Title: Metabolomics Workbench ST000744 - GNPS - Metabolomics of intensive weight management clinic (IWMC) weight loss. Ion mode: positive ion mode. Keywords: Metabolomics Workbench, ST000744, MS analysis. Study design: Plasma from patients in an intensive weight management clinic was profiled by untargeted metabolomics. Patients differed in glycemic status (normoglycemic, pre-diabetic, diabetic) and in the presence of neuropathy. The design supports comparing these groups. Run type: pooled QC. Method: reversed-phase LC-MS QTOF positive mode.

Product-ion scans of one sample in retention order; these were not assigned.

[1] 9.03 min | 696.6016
696.5952:999 369.3511:378 678.6770:125 581.5427:108 370.3558:60 397.3310:50 311.2211:46 661.6104:42 423.3471:39 293.2122:36 439.3764:27 563.5004:24 679.5585:20 437.3618:19 577.5242:19 591.5340:18 451.3762:18 409.3362:17

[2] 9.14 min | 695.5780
580.5383:999 369.3507:399 327.2531:143 309.2404:95

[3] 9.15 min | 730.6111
369.3519:999 730.6097:179 695.5847:120 695.5616:107 184.0719:82 189.1642:75 665.4347:65 713.5038:50 161.1334:46

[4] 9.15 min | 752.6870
752.6797:999 88.1130:149 59.0622:42 523.4675:26 369.3503:17 711.4110:14 675.6528:11 366.1544:9 546.4609:8 496.3521:7 392.2966:6 361.2800:6 88.0770:6

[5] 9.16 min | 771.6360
771.6295:999 689.5844:142 711.5663:136 709.5646:95 711.5468:61 612.8800:40 689.5511:35 352.2225:35 611.8805:31 184.0733:31 712.5645:25 711.6130:25 706.4655:25 59.0622:23 713.5339:19 713.6018:19 611.8516:17 325.2052:17 469.6566:10

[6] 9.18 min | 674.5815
639.6224:999 359.3458:148

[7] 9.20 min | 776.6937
577.5217:999 88.1126:441 675.6740:371 640.6151:270 640.6483:244 759.6145:238 759.7131:201 716.5568:196 477.3525:177 481.4188:160 716.5765:152 540.5084:151 503.3704:146 479.3940:124 575.4747:117 549.4878:95 759.5370:89 759.5853:89 740.6281:88 716.4719:87 549.5061:86 680.6219:85 503.3973:73 759.6346:67 759.7812:67 718.9656:65 640.5965:62 102.0877:61 625.5149:61 360.3513:59 577.5692:58 523.4763:56 505.4154:55 478.3902:53 119.0230:53 265.2446:53

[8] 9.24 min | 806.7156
575.5015:999 702.6089:274 577.5210:224 549.4966:158 495.4425:145 603.5383:125 547.4758:89 184.0723:83 88.1135:69 789.6558:59 343.2549:59 521.4555:58 507.4082:48 747.4915:45

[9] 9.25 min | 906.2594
906.2625:999 429.0902:264 355.0709:189 341.0187:73 281.0507:65 221.0847:53 503.1089:31 889.2344:26 295.1028:20 415.0376:19 207.0322:17 266.9987:14 651.1470:11 400.9858:11 147.0652:11

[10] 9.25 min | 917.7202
917.7281:999 882.7653:594 600.5079:104 599.5054:52 604.5410:47 864.7567:25

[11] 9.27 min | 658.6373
640.6310:999 360.3542:178 369.3506:87

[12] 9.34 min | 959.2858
959.2867:999 88.1122:141 681.6249:91 606.5490:89 664.4600:82 59.0623:81 605.5449:74 71.0614:63 648.5111:61 680.6161:49 899.7241:35 942.7142:31 924.7719:31 899.5692:29 647.4935:27 663.4592:26

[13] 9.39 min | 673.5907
673.5969:999 369.3531:698 367.3398:154 305.2484:102 161.1334:45 243.2098:36 147.1160:29 215.1792:28

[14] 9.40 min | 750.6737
750.6735:999 88.1130:127 453.3946:78 575.5043:51 477.3945:45 491.4153:34 451.3772:31 561.4850:21 549.4854:18 589.5156:17 479.4082:17 493.4276:15 533.4575:13 463.3919:12 505.4251:12 465.3916:11 563.5017:10 547.4713:7 732.7267:6 507.4415:6 563.5172:5 748.3054:5

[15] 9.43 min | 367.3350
88.1126:999 89.1158:362 367.3373:302

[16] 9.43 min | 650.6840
650.6808:999 632.6640:183 633.6481:112 282.3176:97 632.6359:85 268.3001:56 296.3282:42 264.2612:32 382.3992:30 301.1402:26 368.3862:25 354.3695:22 353.3519:22 372.3204:18 630.6523:16 590.5923:11 286.3104:8 632.7068:8

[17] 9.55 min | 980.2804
980.2791:999 429.0892:183 503.1079:159 355.0702:120 281.0512:113 341.0179:56 221.0840:52 963.2532:37 415.0366:33 295.1029:25 369.1228:16 207.0317:15 977.1505:10 147.0650:10 266.9988:8

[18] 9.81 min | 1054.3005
1054.2983:999 355.0698:184 429.0886:112 503.1079:101 281.0507:83 221.0834:51 1037.2747:45 341.0175:34 577.1273:33 295.1020:25 415.0363:25 369.1214:17 207.0312:12 1050.9331:9 266.9982:8

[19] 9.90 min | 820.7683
523.4661:999 522.4615:863 547.4647:822 575.4951:822 521.4532:687 546.4610:658 603.5266:578 574.4907:536 803.7032:523 520.4434:458 524.4771:456 525.4795:448 549.4791:415 577.5101:397 548.4752:386 602.5204:383 576.5096:262 545.4537:185 519.4390:170 785.6957:155 573.4890:131 551.4957:108 550.4882:100 601.5188:83 605.5433:57 263.2348:49 604.5351:48

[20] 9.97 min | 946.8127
649.5201:999 929.7634:796 599.5035:743 651.5353:304 647.5032:190 597.4867:181 625.5134:150 601.5128:91 313.2516:75 624.5083:75 337.2734:67 623.5029:66 911.7466:59 600.5062:56 573.4887:48 627.5289:47

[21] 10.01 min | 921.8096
904.7491:999 600.5074:857 602.5223:829 576.5071:685 624.5071:560 599.5035:489 601.5195:442 575.5038:421 622.4919:410 626.5227:324 623.5022:296 648.5068:246 574.4910:228 621.4864:205 625.5193:153 573.4882:139 650.5200:127 339.2888:112 647.4996:107 337.2740:99 886.7363:89 918.8306:73 287.2368:61 338.2774:61 285.2213:55 340.2934:54 598.4910:53 311.2396:49 649.5204:49 269.2255:48 313.2668:45 203.1782:44 201.1626:41

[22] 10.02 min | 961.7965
961.7983:999 901.7254:143 876.7168:99 903.7372:90 59.0623:39 944.8002:13 599.5019:7 926.8204:6

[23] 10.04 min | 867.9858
564.8112:999 612.8793:656 611.8859:638 579.5287:638 578.5258:637 88.1118:625 563.7981:582 799.6885:482 577.5132:335 575.4901:334 565.8011:298 535.4713:290 580.5394:269 523.4698:255 553.5210:230 613.8937:207 89.0750:197 550.4901:180 573.4941:167 617.5197:156 89.1155:150 549.5087:131 800.7006:118 607.5672:103 587.5018:101 580.5167:98 551.5271:98 612.9080:86 608.5200:69 597.4813:68 579.4958:67

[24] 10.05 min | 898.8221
881.7518:999 601.5112:929 600.5067:778 599.4979:682 603.5259:526 602.5224:469 598.4913:416 597.4872:131 863.7411:127 895.9014:47 625.5119:43 261.2208:41

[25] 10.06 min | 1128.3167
1128.3192:999 429.0887:112 355.0702:102 503.1057:43 281.0511:34 1111.2874:33 221.0848:27 341.0187:19 295.1031:15 577.1266:12 369.1198:11 415.0385:8 207.0326:7 651.1478:7

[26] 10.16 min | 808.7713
535.4739:999 549.4895:947 509.4588:941 563.5052:933 537.4903:428 523.4746:399 521.4586:213 577.5199:198 591.5335:162 565.5189:52 551.5035:41

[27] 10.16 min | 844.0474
563.4962:999 826.8250:645 509.4613:633 601.5248:551 549.4944:526 826.8000:484 184.0766:457 827.7079:161 826.6810:161 573.5096:134 535.4736:130 523.4863:128

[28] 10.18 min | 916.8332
916.8245:999 605.5521:294 88.1125:113 603.5347:71 899.7717:62 601.5162:17 612.6096:17

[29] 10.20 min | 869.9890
264.2630:999 603.5468:933 549.4946:874 573.4817:828 853.7471:739 588.6157:669 597.4821:580 587.5873:460 782.5636:442 589.5974:422 233.1888:362 265.2639:361 811.6360:360 599.5159:310 266.2747:310 578.5083:304 549.4657:296 851.7533:277 601.5098:233 598.4882:232 598.5123:232 571.4738:227 317.2499:225 855.7722:185 852.7112:185 365.3608:181 160.1243:160 572.4577:151 236.2388:146 523.4884:145 121.0956:139 88.1117:119 597.5051:116 586.6035:115 285.2194:107 834.6872:91

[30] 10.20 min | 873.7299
856.7469:999 576.5049:942 600.5062:904 575.5016:720 599.5022:628 574.4906:545 578.5211:526 573.4877:385 577.5176:373 602.5204:370 601.5200:250 838.7386:187 261.2214:89 263.2368:87 870.9888:69 313.2736:67 262.2252:46 604.5385:45 339.2898:40

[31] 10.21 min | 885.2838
866.8300:999 867.8450:587 563.5049:516 564.5111:361 586.5916:254 885.2934:230 868.7561:193 600.5087:179 576.5087:175 575.5033:155 599.5074:149 264.2684:127 626.5225:102 612.5052:99 578.5247:86 625.5269:85 551.4911:84 574.4865:75 587.6055:72 577.5225:72 602.5197:68 585.4982:66 867.7361:65 611.5146:63 565.5237:63 586.4819:62 612.8905:62 587.4943:60 856.7670:59 588.5045:58 867.7660:56 882.9622:55 873.7806:55 573.4898:54 580.8206:50 313.2759:47

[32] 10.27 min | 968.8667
968.8660:999 88.1126:158 577.5178:13

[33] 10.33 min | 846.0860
549.4802:999 573.4878:636 548.5162:383 547.4707:366 600.5036:365 829.7391:300 575.5229:286 545.4783:278 264.2672:254 828.8409:214 601.5245:180 577.5283:179 575.4921:179 827.7401:171 265.2704:170 589.5192:145 587.6136:108 547.5068:70 546.5627:70

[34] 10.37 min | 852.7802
852.7827:999 578.5113:141 579.5162:125 577.5131:119 553.5081:93 554.5169:71 552.5076:70 555.5109:53 576.5076:42 551.4950:40 581.5344:22 580.5176:20 606.5350:15 575.5206:12 550.4846:12 549.4805:11 607.5495:8 607.5251:7 265.2467:6

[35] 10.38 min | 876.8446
577.5102:999 603.5250:995 602.5223:935 576.5061:872 578.5208:864 579.5246:847 859.7678:482 575.5035:460 601.5192:404 605.5402:149 604.5400:121 841.7576:82 873.9991:66 263.2359:57 264.2401:51 265.2502:41

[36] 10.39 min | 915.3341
915.3347:999 611.8802:652 610.8731:598 612.8858:451 613.8927:189 609.8676:77 614.8960:29

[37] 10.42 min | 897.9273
880.7399:999 600.5204:728 599.5164:552 624.5025:461 551.4977:446 616.6310:424 264.2668:346 617.6479:344 265.2695:321 625.5242:318 623.5345:310 575.5134:292 576.4865:284 862.7337:281 576.5216:271 880.8473:251 601.5330:249 613.6158:223 598.4964:221 601.4973:207 577.5317:203 263.2493:201 602.5247:194 575.4882:189 599.4811:179 598.5641:165 597.4841:165 810.5871:161 313.2674:160 615.6269:154

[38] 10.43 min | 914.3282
914.3309:999 610.8732:340 609.8674:298 611.8801:254 612.8851:150 613.8920:63 895.8654:53 896.8712:36 608.8622:28 592.5396:14

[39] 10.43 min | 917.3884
612.8849:999 613.8922:703 611.8797:133 614.8939:86

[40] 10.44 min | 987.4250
987.4296:999 905.7551:565 88.1124:93
